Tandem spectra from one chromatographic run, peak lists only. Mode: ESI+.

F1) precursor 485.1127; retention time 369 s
485.109 | 999
359.031 | 118
299.062 | 51
132.843 | 33
483.113 | 33
334.236 | 29
247.974 | 28
269.972 | 28
283.798 | 26
99.986 | 25
230.855 | 25
411.369 | 25
167.022 | 24
461.990 | 24
140.997 | 23
197.095 | 23
275.178 | 23
303.028 | 23
325.984 | 23
354.031 | 23
471.935 | 23
482.992 | 23
287.153 | 22
405.929 | 22
442.785 | 22
80.948 | 21
225.065 | 21
324.989 | 21
348.947 | 20
459.117 | 20
123.044 | 19
183.970 | 19
376.993 | 19
388.029 | 19
193.165 | 18
420.717 | 18

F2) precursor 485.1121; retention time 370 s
485.113 | 999
331.217 | 95
359.028 | 75
470.511 | 67
149.009 | 64
297.049 | 64
427.228 | 52
155.076 | 51
386.241 | 51
363.252 | 47
391.110 | 45
342.862 | 43
361.013 | 43
169.035 | 41
310.774 | 39
226.062 | 37
338.029 | 37
397.205 | 37
222.999 | 36
227.048 | 36
248.989 | 36
412.912 | 36
418.851 | 36
483.264 | 36
219.034 | 34
225.023 | 34
286.169 | 34
407.857 | 34
215.057 | 32
297.122 | 32
196.865 | 30
264.818 | 30
445.074 | 30
256.839 | 26
426.836 | 26
350.217 | 24

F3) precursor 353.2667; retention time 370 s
353.269 | 999
351.175 | 186
151.014 | 121
143.107 | 118
146.010 | 99
186.950 | 99
351.250 | 96
188.979 | 90
314.013 | 90
267.229 | 87
331.299 | 87
224.992 | 84
273.022 | 84
331.226 | 81
313.291 | 74
143.959 | 71
333.199 | 71
335.216 | 71
125.135 | 68
149.012 | 65
248.215 | 65
128.989 | 62
165.094 | 62
171.139 | 62
175.114 | 62
139.151 | 59
169.016 | 59
330.297 | 59
78.990 | 56
111.114 | 56
131.088 | 56
155.093 | 56
271.064 | 56
292.072 | 56
349.313 | 56
342.771 | 53

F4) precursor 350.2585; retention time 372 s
350.261 | 999
231.142 | 518
131.011 | 173
85.100 | 148
331.206 | 145
313.266 | 136
81.068 | 126
83.087 | 111
223.042 | 109
112.026 | 96
313.194 | 96
95.089 | 86
313.227 | 84
212.125 | 79
248.978 | 74
169.085 | 64
215.996 | 64
233.138 | 59
235.143 | 59
275.260 | 59
316.736 | 59
332.225 | 59
335.209 | 59
205.042 | 54
99.118 | 52
277.077 | 52
341.760 | 52
322.241 | 49
330.177 | 49
139.145 | 47
149.010 | 47
223.009 | 47
149.095 | 44
330.976 | 44
334.221 | 44
259.153 | 42

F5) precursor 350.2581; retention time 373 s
350.260 | 999
331.214 | 787
239.235 | 740
313.278 | 505
231.159 | 482
157.067 | 411
293.253 | 411
109.099 | 353
267.111 | 341
321.081 | 341
348.186 | 341
294.145 | 329
120.991 | 317
231.135 | 282
233.139 | 282
284.965 | 270
123.117 | 223
167.107 | 223
314.208 | 223
217.124 | 200
239.090 | 200
295.210 | 200
247.059 | 188
339.209 | 176
193.080 | 165
304.257 | 165
334.262 | 165
215.107 | 141
348.247 | 141

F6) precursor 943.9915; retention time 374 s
943.994 | 999
443.962 | 139
629.907 | 122
527.833 | 114
901.037 | 114
243.998 | 110
265.811 | 110
760.686 | 110
131.009 | 102
519.276 | 102
267.843 | 98
366.140 | 98
568.683 | 98
508.094 | 94
639.657 | 94
414.869 | 86
628.114 | 86
645.906 | 86
665.112 | 86
751.086 | 86
896.005 | 86
186.873 | 82
253.237 | 82
335.152 | 82
707.565 | 82
915.942 | 82
249.872 | 77
468.838 | 77
476.885 | 77
216.874 | 73
313.792 | 73
340.957 | 73
381.125 | 73
397.851 | 73
496.910 | 73
502.457 | 73

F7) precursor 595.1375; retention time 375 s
299.063 | 999
355.073 | 763
225.044 | 497
223.064 | 321
297.083 | 301
300.061 | 280
356.070 | 239
371.102 | 212
283.032 | 205
226.044 | 204
285.015 | 170
281.052 | 165
298.083 | 144
301.058 | 128
224.061 | 127
357.067 | 118
227.032 | 117
267.000 | 104
207.034 | 85
208.034 | 70
191.006 | 65
302.061 | 63
268.992 | 60
91.058 | 59
373.092 | 54
286.011 | 48
284.046 | 44
265.022 | 38
249.988 | 33
267.028 | 32
268.004 | 32
209.013 | 30
266.022 | 30
248.989 | 29
303.029 | 29
287.015 | 28

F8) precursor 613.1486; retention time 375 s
299.064 | 999
355.071 | 653
225.043 | 568
223.065 | 542
297.082 | 411
285.009 | 321
300.062 | 224
356.066 | 219
371.105 | 215
357.068 | 191
207.032 | 184
301.061 | 182
267.003 | 174
281.052 | 157
209.012 | 147
226.042 | 136
227.023 | 126
224.065 | 110
429.088 | 94
286.013 | 89
283.038 | 82
298.082 | 74
91.059 | 73
372.095 | 65
265.020 | 64
282.051 | 52
430.089 | 52
268.974 | 51
287.007 | 51
284.025 | 49
268.001 | 47
228.034 | 45
269.980 | 43
374.075 | 43
373.093 | 40
208.030 | 40

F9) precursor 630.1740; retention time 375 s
299.064 | 999
355.070 | 974
225.043 | 957
223.065 | 766
371.101 | 662
300.064 | 539
297.084 | 475
285.011 | 462
301.059 | 298
356.072 | 283
281.054 | 263
282.052 | 209
429.093 | 202
224.065 | 192
298.079 | 187
209.013 | 172
372.105 | 156
373.104 | 146
207.037 | 130
286.018 | 125
357.074 | 124
341.018 | 114
227.025 | 110
283.031 | 109
226.043 | 99
268.980 | 92
265.021 | 75
359.037 | 75
431.084 | 75
149.045 | 72
373.076 | 69
208.026 | 65
284.044 | 65
191.004 | 60
487.245 | 55
287.001 | 54

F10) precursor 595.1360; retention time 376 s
299.062 | 999
225.044 | 579
355.070 | 520
297.083 | 285
223.064 | 282
300.060 | 237
267.002 | 187
285.013 | 155
356.073 | 147
357.067 | 140
281.050 | 131
301.062 | 105
283.034 | 92
265.020 | 87
284.036 | 81
371.098 | 80
209.011 | 80
226.040 | 79
298.085 | 76
227.034 | 71
286.011 | 68
282.055 | 58
207.037 | 55
287.007 | 52
373.076 | 48
224.061 | 47
248.984 | 41
91.058 | 38
358.092 | 35
268.000 | 32
208.024 | 29
358.066 | 29
302.056 | 28
228.039 | 26
270.973 | 25
398.776 | 24

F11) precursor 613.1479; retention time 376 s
299.061 | 999
225.044 | 593
355.071 | 545
223.064 | 345
297.082 | 251
356.074 | 196
300.067 | 187
301.060 | 164
281.051 | 148
371.104 | 142
266.997 | 130
285.007 | 127
209.009 | 102
357.069 | 95
283.030 | 88
227.031 | 84
284.031 | 84
269.001 | 65
226.043 | 65
268.977 | 61
286.013 | 59
373.098 | 51
224.066 | 49
207.036 | 47
210.017 | 47
375.084 | 40
374.081 | 38
301.022 | 33
298.083 | 32
248.063 | 31
167.057 | 31
282.057 | 31
303.058 | 30
206.997 | 29
250.969 | 29
208.034 | 25

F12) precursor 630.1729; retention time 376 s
299.062 | 999
355.070 | 753
223.065 | 659
225.042 | 530
300.061 | 383
371.106 | 371
297.081 | 286
356.069 | 266
281.054 | 243
301.060 | 243
298.078 | 188
227.041 | 142
285.007 | 129
283.030 | 121
373.081 | 105
267.000 | 103
210.008 | 102
357.072 | 94
209.014 | 87
284.027 | 83
431.094 | 80
429.074 | 76
91.057 | 75
429.112 | 75
278.970 | 68
354.897 | 68
284.047 | 57
224.066 | 56
469.679 | 56
268.993 | 54
302.060 | 54
372.095 | 49
374.083 | 49
189.026 | 46
208.034 | 45
129.022 | 43

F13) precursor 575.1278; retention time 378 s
575.129 | 999
573.163 | 162
226.045 | 52
130.994 | 46
429.060 | 46
552.967 | 46
572.296 | 43
195.035 | 41
209.027 | 41
223.064 | 41
326.929 | 39
553.455 | 39
154.896 | 38
210.878 | 38
263.028 | 38
281.060 | 36
299.061 | 36
310.247 | 34
331.845 | 33
222.006 | 31
298.081 | 31
415.063 | 31
477.974 | 31
573.111 | 31
205.051 | 29
383.054 | 29
288.987 | 28
292.163 | 28
317.859 | 28
363.893 | 28
485.096 | 28
566.951 | 28
172.062 | 26
435.290 | 26
504.425 | 26
226.916 | 25

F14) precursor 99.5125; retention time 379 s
97.009 | 999
97.030 | 415
98.008 | 227
88.006 | 76
88.023 | 72
91.028 | 72
74.933 | 65

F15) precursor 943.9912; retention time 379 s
944.001 | 999
524.992 | 161
285.896 | 153
425.918 | 120
412.114 | 111
538.090 | 107
99.082 | 103
123.083 | 103
382.831 | 99
443.272 | 99
766.703 | 99
902.986 | 95
425.068 | 91
484.760 | 91
356.877 | 87
490.881 | 87
300.949 | 83
749.757 | 83
280.853 | 78
516.010 | 78
623.231 | 78
695.040 | 78
87.043 | 74
272.854 | 74
613.941 | 74
661.307 | 74
807.380 | 74
518.999 | 70
593.995 | 70
760.889 | 70
806.949 | 70
350.156 | 66
488.717 | 66
925.035 | 66
188.042 | 62
274.882 | 62

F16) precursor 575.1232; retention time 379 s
575.130 | 999
573.141 | 132
240.103 | 106
259.952 | 106
224.062 | 103
293.033 | 103
295.115 | 83
304.103 | 83
153.071 | 79
291.227 | 79
309.168 | 79
515.354 | 76
268.934 | 69
248.936 | 66
263.088 | 66
205.054 | 63
538.009 | 63
82.946 | 60
135.062 | 60
160.984 | 60
205.190 | 60
378.800 | 56
384.832 | 56
443.783 | 56
223.095 | 53
413.300 | 53
429.096 | 53
471.419 | 53
226.032 | 50
573.261 | 50
402.257 | 46
101.003 | 43
571.198 | 43
303.038 | 40

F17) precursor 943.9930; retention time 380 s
943.995 | 999
373.367 | 152
525.058 | 101
153.107 | 98
311.317 | 94
530.953 | 94
609.313 | 94
777.862 | 94
566.679 | 90
757.507 | 90
813.699 | 90
602.005 | 87
805.175 | 87
407.040 | 76
837.858 | 76
942.038 | 76
359.778 | 72
381.944 | 72
488.093 | 72
632.957 | 72
803.462 | 72
603.298 | 69
677.182 | 69
922.867 | 69
687.964 | 65
217.052 | 62
300.171 | 62
347.927 | 62
509.037 | 62
586.465 | 62
605.760 | 62
612.844 | 62
900.906 | 62
227.059 | 58
250.879 | 58
489.718 | 58

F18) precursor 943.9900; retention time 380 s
943.996 | 999
132.988 | 92
298.873 | 81
907.046 | 81
515.872 | 78
573.251 | 78
181.047 | 75
639.000 | 75
800.714 | 75
287.956 | 72
479.810 | 72
576.536 | 72
791.628 | 72
740.592 | 69
940.109 | 69
251.123 | 66
695.924 | 66
389.034 | 63
657.080 | 63
867.993 | 63
159.024 | 60
678.725 | 60
303.856 | 57
381.096 | 57
385.274 | 57
660.731 | 57
664.340 | 57
667.088 | 57
687.669 | 57
845.101 | 57
210.860 | 54
613.992 | 54
682.081 | 54
783.653 | 54
883.029 | 54
253.885 | 51

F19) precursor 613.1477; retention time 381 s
355.070 | 999
299.063 | 636
297.083 | 308
223.064 | 282
225.044 | 271
356.069 | 269
300.061 | 203
357.068 | 183
371.101 | 122
285.009 | 107
281.054 | 104
373.081 | 98
266.997 | 92
301.059 | 83
298.080 | 63
429.088 | 62
268.981 | 62
224.066 | 55
226.044 | 55
358.064 | 48
372.101 | 44
283.034 | 40
91.057 | 38
302.061 | 34
227.023 | 32
431.087 | 32
207.034 | 31
149.047 | 27
269.982 | 25
374.086 | 24
248.987 | 24
286.013 | 23
191.009 | 20
209.015 | 20

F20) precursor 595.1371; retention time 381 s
299.062 | 999
225.044 | 605
297.083 | 330
355.067 | 329
223.064 | 277
301.058 | 256
300.061 | 223
356.071 | 189
285.010 | 179
298.081 | 144
281.048 | 139
209.011 | 110
207.034 | 106
283.032 | 103
267.004 | 90
357.071 | 76
191.002 | 73
210.014 | 60
286.006 | 60
226.047 | 54
227.027 | 54
282.047 | 52
209.991 | 47
284.026 | 43
373.067 | 43
287.010 | 42
224.065 | 39
344.977 | 37
268.004 | 36
91.059 | 35
141.009 | 35
298.129 | 34
317.073 | 32
200.852 | 31
559.002 | 31
213.043 | 30

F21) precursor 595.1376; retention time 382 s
299.063 | 999
225.044 | 631
355.069 | 429
223.064 | 399
281.053 | 214
300.062 | 187
297.084 | 176
285.015 | 158
298.081 | 148
283.036 | 146
227.039 | 128
226.041 | 124
301.056 | 120
357.062 | 114
356.063 | 99
371.099 | 99
224.065 | 89
209.010 | 83
192.981 | 66
266.997 | 66
282.054 | 65
267.019 | 60
207.030 | 48
250.990 | 44
265.026 | 43
266.936 | 42
224.038 | 40
104.112 | 38
228.023 | 38
229.006 | 37
484.963 | 37
91.058 | 35
482.922 | 35
168.047 | 33
221.018 | 33
75.048 | 32

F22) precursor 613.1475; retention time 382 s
355.070 | 999
299.063 | 624
223.064 | 359
356.074 | 287
225.043 | 239
297.082 | 200
285.009 | 179
357.069 | 154
373.087 | 107
371.101 | 106
281.050 | 102
300.059 | 86
429.088 | 86
224.068 | 79
301.060 | 76
267.002 | 74
226.044 | 52
268.000 | 51
268.980 | 46
303.020 | 46
265.017 | 43
287.009 | 43
372.103 | 43
298.080 | 42
286.007 | 40
373.122 | 36
149.044 | 34
375.079 | 33
227.032 | 32
250.965 | 31
283.039 | 30
167.055 | 26
430.091 | 25
358.075 | 25
269.976 | 23
359.030 | 23

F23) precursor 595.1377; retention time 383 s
299.062 | 999
225.043 | 738
355.071 | 513
301.058 | 291
300.061 | 229
223.067 | 222
267.001 | 215
207.034 | 183
285.011 | 155
299.093 | 155
281.051 | 146
297.085 | 146
226.043 | 143
356.070 | 130
147.068 | 127
371.115 | 104
283.059 | 97
298.094 | 95
371.068 | 88
357.071 | 86
223.034 | 81
495.734 | 74
356.131 | 72
358.962 | 72
107.966 | 69
303.037 | 67
477.055 | 62
418.986 | 60
449.860 | 60
191.007 | 58
234.976 | 55
298.118 | 55
315.965 | 55
266.027 | 53
357.108 | 53
216.898 | 51

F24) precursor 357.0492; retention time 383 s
91.057 | 999
277.902 | 545
295.298 | 530
341.010 | 500
344.002 | 500
97.101 | 469
75.027 | 454
252.036 | 454
152.950 | 439
220.904 | 439
122.063 | 424
141.084 | 394
355.073 | 394
111.083 | 363
337.220 | 363
342.997 | 363
343.929 | 363
355.101 | 363
355.162 | 363
120.978 | 333
173.992 | 333
180.921 | 333
268.999 | 333
297.044 | 333
285.226 | 318
313.287 | 318
332.272 | 318
240.844 | 303
311.947 | 303
187.078 | 288
331.958 | 288
341.326 | 288
353.118 | 288
174.145 | 272
212.859 | 272
300.063 | 272

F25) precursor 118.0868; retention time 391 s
118.086 | 999
94.944 | 100

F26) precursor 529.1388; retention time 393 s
529.140 | 999
527.189 | 88
270.806 | 37
208.030 | 36
161.958 | 35
305.157 | 33
476.774 | 33
342.314 | 32
142.982 | 31
355.293 | 29
526.358 | 29
305.141 | 28
188.974 | 27
357.136 | 27
432.085 | 27
522.831 | 27
256.075 | 25
265.075 | 25
418.041 | 25
451.004 | 25
526.177 | 24
250.113 | 23
225.010 | 21
456.880 | 21
527.149 | 21
363.134 | 20
453.012 | 20
513.908 | 20
303.157 | 19
177.886 | 17
359.060 | 17
428.984 | 17
438.861 | 17
469.061 | 17
484.831 | 17
420.881 | 16

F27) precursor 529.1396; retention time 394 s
529.139 | 999
519.503 | 53
526.214 | 48
334.936 | 47
219.948 | 44
334.103 | 42
137.007 | 37
221.139 | 37
360.909 | 37
430.096 | 37
99.988 | 36
344.836 | 36
519.016 | 36
300.873 | 34
279.169 | 33
242.043 | 31
258.886 | 31
300.067 | 31
383.399 | 31
425.304 | 30
526.126 | 30
295.969 | 29
339.074 | 29
527.111 | 29
351.866 | 27
526.962 | 27
208.908 | 26
228.098 | 26
471.079 | 26
249.176 | 25
268.125 | 25
343.957 | 25
485.120 | 25
255.119 | 23
347.023 | 23
431.095 | 23

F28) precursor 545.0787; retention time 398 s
545.080 | 999
498.484 | 101
507.493 | 72
507.991 | 50
526.500 | 44
80.947 | 42
304.161 | 42
223.027 | 40
217.201 | 36
204.072 | 33
198.986 | 32
81.067 | 31
374.953 | 27
526.998 | 27
390.738 | 26
405.188 | 25
338.844 | 24
229.031 | 22
359.045 | 22
398.983 | 22
485.073 | 22
489.046 | 22
542.257 | 22
320.840 | 21
344.892 | 21
354.995 | 21
378.013 | 21
420.012 | 21
498.982 | 21
543.036 | 21
321.903 | 20
420.997 | 20
207.888 | 19
283.087 | 19
345.980 | 19
349.922 | 19

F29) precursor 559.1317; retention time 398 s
559.132 | 999
557.170 | 20
226.048 | 19
373.102 | 15
371.096 | 13
299.067 | 11
223.062 | 11
270.972 | 10
301.060 | 10
83.051 | 10
507.153 | 10
478.041 | 10
372.099 | 9
384.898 | 9
548.486 | 9
342.886 | 9
225.051 | 8
557.127 | 8
355.043 | 8
345.977 | 8
253.968 | 8
303.864 | 8
227.025 | 7
297.083 | 7
280.819 | 7
543.488 | 7
276.942 | 7
197.118 | 6
169.037 | 6
429.081 | 6
474.884 | 6
202.970 | 6
268.981 | 6
502.874 | 6
285.013 | 5
357.073 | 5

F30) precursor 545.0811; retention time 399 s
545.076 | 999
288.050 | 103
507.727 | 83
431.856 | 77
498.497 | 72
219.910 | 57
543.170 | 55
184.904 | 51
210.185 | 51
226.051 | 51
361.077 | 51
517.008 | 51
92.058 | 50
267.123 | 50
451.491 | 50
359.207 | 48
135.006 | 46
542.192 | 40
95.010 | 39
224.072 | 39
225.059 | 39
501.088 | 39
235.960 | 37
347.124 | 37
498.992 | 37
349.969 | 35
526.493 | 35
543.385 | 35
166.024 | 31
192.913 | 31
424.986 | 31
542.100 | 31
542.509 | 31
169.051 | 29
351.929 | 29
482.591 | 29

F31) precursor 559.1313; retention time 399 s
559.132 | 999
223.068 | 16
357.069 | 15
301.061 | 13
299.062 | 13
227.039 | 11
372.098 | 10
557.172 | 9
373.098 | 9
355.062 | 6
225.062 | 6
209.025 | 6
300.058 | 5
374.105 | 5

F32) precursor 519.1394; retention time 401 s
299.062 | 999
167.056 | 425
415.037 | 278
300.063 | 254
149.046 | 242
344.977 | 193
225.043 | 141
301.061 | 136
239.095 | 122
281.052 | 119
283.033 | 116
359.030 | 113
416.039 | 87
267.000 | 86
91.057 | 76
223.065 | 71
417.036 | 70
168.057 | 58
147.067 | 50
326.966 | 48
345.978 | 45
265.018 | 43
360.030 | 39
150.045 | 36
346.976 | 32
284.030 | 32
267.998 | 30
165.077 | 30
503.108 | 27
418.030 | 25
209.013 | 24
169.054 | 24
221.084 | 24
282.051 | 24
268.998 | 21

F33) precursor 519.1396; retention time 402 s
299.062 | 999
167.056 | 433
149.045 | 292
415.036 | 271
344.976 | 268
300.061 | 263
225.044 | 175
301.061 | 164
283.031 | 151
281.052 | 127
266.999 | 118
359.027 | 114
239.095 | 102
416.038 | 100
91.057 | 79
417.035 | 77
147.067 | 69
345.976 | 67
223.066 | 62
282.052 | 58
168.055 | 56
284.029 | 49
226.042 | 44
302.062 | 42
150.048 | 41
326.964 | 40
265.021 | 37
346.977 | 37
209.011 | 31
285.013 | 31
227.044 | 29
223.023 | 29
360.030 | 28
503.110 | 28
221.084 | 27
361.024 | 25

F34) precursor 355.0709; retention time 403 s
355.073 | 999
285.008 | 897
303.019 | 347
91.056 | 250
268.977 | 238
286.007 | 205
266.999 | 197
287.014 | 134
268.005 | 110
269.975 | 103
229.004 | 79
270.975 | 77
243.014 | 72
295.292 | 68
121.064 | 66
288.001 | 62
127.093 | 58
165.175 | 58
117.071 | 54
227.011 | 54
256.944 | 54
252.789 | 52
290.041 | 50
114.075 | 46
126.100 | 46
149.045 | 45
175.012 | 45
240.949 | 45
250.970 | 45
277.089 | 45
353.151 | 45
75.044 | 43
109.063 | 43
272.953 | 43
286.949 | 43
332.308 | 43

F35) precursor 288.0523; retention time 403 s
288.052 | 999
225.043 | 336
281.026 | 101
261.045 | 96
244.008 | 74
282.026 | 70
251.042 | 68
226.038 | 66
196.978 | 65
148.995 | 63
243.001 | 63
280.044 | 61
227.021 | 60
150.991 | 58
188.977 | 55
224.989 | 54
149.046 | 49
168.988 | 46
167.006 | 45
241.027 | 42
137.007 | 40
205.003 | 40
185.019 | 38
280.139 | 37
165.036 | 36
229.009 | 36
164.997 | 35
170.035 | 35
114.950 | 34
209.013 | 34
92.053 | 33
157.896 | 33
242.036 | 33
132.980 | 32
252.049 | 32
274.833 | 32

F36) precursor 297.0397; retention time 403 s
260.030 | 999
225.044 | 928
283.031 | 839
257.249 | 455
281.053 | 455
223.064 | 414
227.047 | 372
275.257 | 372
95.090 | 349
226.041 | 349
267.000 | 331
209.010 | 313
261.027 | 278
226.064 | 272
227.023 | 266
208.034 | 254
268.991 | 254
224.066 | 242
121.101 | 207
228.998 | 207
295.159 | 207
262.024 | 201
265.009 | 195
273.932 | 177
81.072 | 171
85.068 | 165
190.996 | 165
228.012 | 165
258.957 | 165
267.976 | 165
192.006 | 160
268.040 | 160

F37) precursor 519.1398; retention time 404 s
299.058 | 999
167.057 | 922
344.981 | 540
149.048 | 507
415.039 | 430
300.062 | 330
359.030 | 301
301.052 | 296
416.039 | 268
281.048 | 263
225.041 | 205
429.094 | 196
167.985 | 172
167.037 | 167
342.994 | 167
150.047 | 158
327.029 | 158
91.057 | 143
113.096 | 143
154.078 | 143
169.041 | 143
283.041 | 143
300.006 | 143
182.975 | 139
223.063 | 139
170.060 | 134
444.123 | 134
459.554 | 134
207.909 | 129
208.085 | 129
168.037 | 124
481.101 | 124
148.044 | 120
165.072 | 120
206.003 | 120
215.090 | 120

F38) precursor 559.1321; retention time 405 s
559.132 | 999
223.065 | 17
357.070 | 15
225.064 | 10
373.102 | 9
356.067 | 7
355.067 | 7
300.059 | 7

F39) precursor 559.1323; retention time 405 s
559.131 | 999
373.102 | 27
357.067 | 17
225.044 | 11
374.089 | 10
223.061 | 9
301.065 | 6
521.095 | 5
227.033 | 5
300.066 | 5

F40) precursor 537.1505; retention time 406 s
355.073 | 999
299.062 | 770
225.042 | 749
223.064 | 709
371.101 | 571
285.009 | 496
356.069 | 407
226.045 | 281
373.096 | 279
207.033 | 255
268.979 | 239
357.068 | 215
227.018 | 185
281.049 | 166
286.016 | 161
372.102 | 140
415.038 | 133
297.082 | 119
301.056 | 117
266.997 | 112
375.084 | 110
227.043 | 108
248.986 | 91
303.021 | 91
270.974 | 89
300.064 | 87
364.348 | 82
225.997 | 80
298.789 | 80
241.093 | 77
266.021 | 77
196.983 | 75
209.929 | 72
298.091 | 72
360.031 | 72
224.089 | 70

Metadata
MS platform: maXis
Study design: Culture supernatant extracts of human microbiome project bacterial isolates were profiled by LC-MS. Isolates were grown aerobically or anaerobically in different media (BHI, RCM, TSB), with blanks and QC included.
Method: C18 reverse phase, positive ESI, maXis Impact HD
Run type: blank
Dataset: HMP cultures full set
Repository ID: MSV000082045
